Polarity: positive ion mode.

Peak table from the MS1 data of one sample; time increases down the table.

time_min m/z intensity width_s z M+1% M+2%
15.38 642.296 6.5e1 3 - - -
15.38 697.387 5.9e1 5 - - -
15.38 798.510 5.3e1 5 - - -
15.38 555.375 4.4e1 11 - - -
15.38 632.440 4.3e1 5 - - -
15.38 597.412 4.3e1 4 - - -
15.38 861.503 4.0e1 7 - - -
15.38 139.986 3.4e1 14 - - -
15.38 1007.578 3.4e1 4 - - -
15.39 829.509 1.3e2 6 - - -
15.39 794.517 1.1e2 7 - - -
15.39 813.536 8.4e1 4 - - -
15.39 739.439 7.0e1 7 - - -
15.39 854.559 5.6e1 5 - - -
15.39 144.982 5.4e1 21 - - -
15.39 657.284 4.1e1 5 - - -
15.39 842.440 3.9e1 5 - - -
15.39 641.282 3.5e1 4 - - -
15.39 517.371 3.2e1 3 - - -
15.39 426.208 3.0e1 6 - - -
15.39 515.331 2.9e1 8 - - -
15.40 469.279 9.6e1 7 - - -
15.40 738.450 9.2e1 6 - - -
15.40 746.478 7.7e1 9 1 47 -
15.40 675.304 5.4e1 3 - - -
15.40 706.431 3.7e1 6 - - -
15.41 822.541 1.1e2 7 - - -
15.41 184.987 5.1e1 32 - - -
15.41 762.471 5.0e1 5 - - -
15.41 836.556 4.3e1 4 - - -
15.41 689.410 3.8e1 8 - - -
15.41 847.443 2.9e1 6 - - -
15.42 781.509 9.3e1 5 - - -
15.42 846.478 4.3e1 8 - - -
15.42 700.430 3.5e1 6 - - -
15.42 413.324 3.1e1 5 - - -
15.42 712.459 7.6e1 4 - - -
15.42 638.270 3.5e1 5 - - -
15.43 781.522 9.5e1 7 - - -
15.43 765.465 7.7e1 4 - - -
15.43 625.448 6.0e1 7 - - -
15.43 677.367 4.5e1 5 - - -
15.44 755.439 6.5e1 5 - - -
15.44 637.284 6.2e1 3 - - -
15.44 843.467 5.7e1 8 - - -
15.44 244.187 4.5e1 4 - - -
15.44 228.197 4.4e1 5 - - -
15.44 730.513 4.3e1 5 - - -
15.44 145.956 3.6e1 45 - - -
15.44 404.219 3.5e1 4 - - -
15.45 712.443 7.8e1 8 - - -
15.45 857.464 3.5e1 5 - - -
15.45 751.384 3.2e1 5 - - -
15.45 671.277 3.0e1 4 - - -
15.46 714.471 9.4e1 10 - - -
15.46 806.544 5.9e1 4 - - -
15.46 724.476 3.9e1 3 - - -
15.46 723.430 3.5e1 6 - - -
15.46 687.272 3.4e1 4 - - -
15.46 284.911 2.9e1 8 - - -
15.47 761.474 9.8e1 6 - - -
15.47 745.453 9.2e1 5 - - -
15.47 759.437 8.2e1 4 - - -
15.47 717.393 6.7e1 6 - - -
15.47 766.483 4.5e1 3 - - -
15.47 664.386 3.2e1 12 - - -
15.48 674.439 9.8e1 25 1 44 -
15.48 243.883 7.0e1 27 - - -
15.48 748.472 5.3e1 16 - - -
15.48 758.425 4.6e1 7 - - -
15.48 417.341 4.6e1 8 - - -
15.48 708.451 4.5e1 9 - - -
15.48 821.510 4.1e1 3 - - -
15.48 465.359 3.1e1 6 - - -
15.48 741.454 7.7e1 3 - - -
15.48 572.476 7.7e1 23 - - -
15.48 736.483 5.6e1 12 - - -
15.48 715.201 3.8e1 12 - - -
15.48 465.350 3.5e1 7 - - -
15.49 663.382 8.4e1 8 - - -
15.49 743.494 5.6e1 3 - - -
15.49 764.469 3.7e1 4 - - -
15.50 747.467 1.2e2 11 - - -
15.50 763.450 5.6e1 5 - - -
15.50 101.969 2.9e1 6 - - -
15.51 505.385 3.9e1 6 - - -
15.51 660.404 3.4e1 6 - - -
15.51 690.447 3.2e1 5 - - -
15.52 667.405 7.8e1 4 - - -
15.53 701.417 7.9e1 8 - - -
15.53 758.563 4.9e1 4 - - -
15.53 404.225 4.9e1 11 2 42 -
15.53 592.270 4.2e1 6 - - -
15.53 961.586 4.1e1 14 - - -
15.53 139.990 3.1e1 16 - - -
15.53 685.281 9.1e1 10 - - -
15.53 399.257 8.5e1 4 - - -
15.53 667.415 6.5e1 11 - - -
15.53 802.509 5.7e1 4 - - -
15.53 689.411 5.3e1 3 - - -
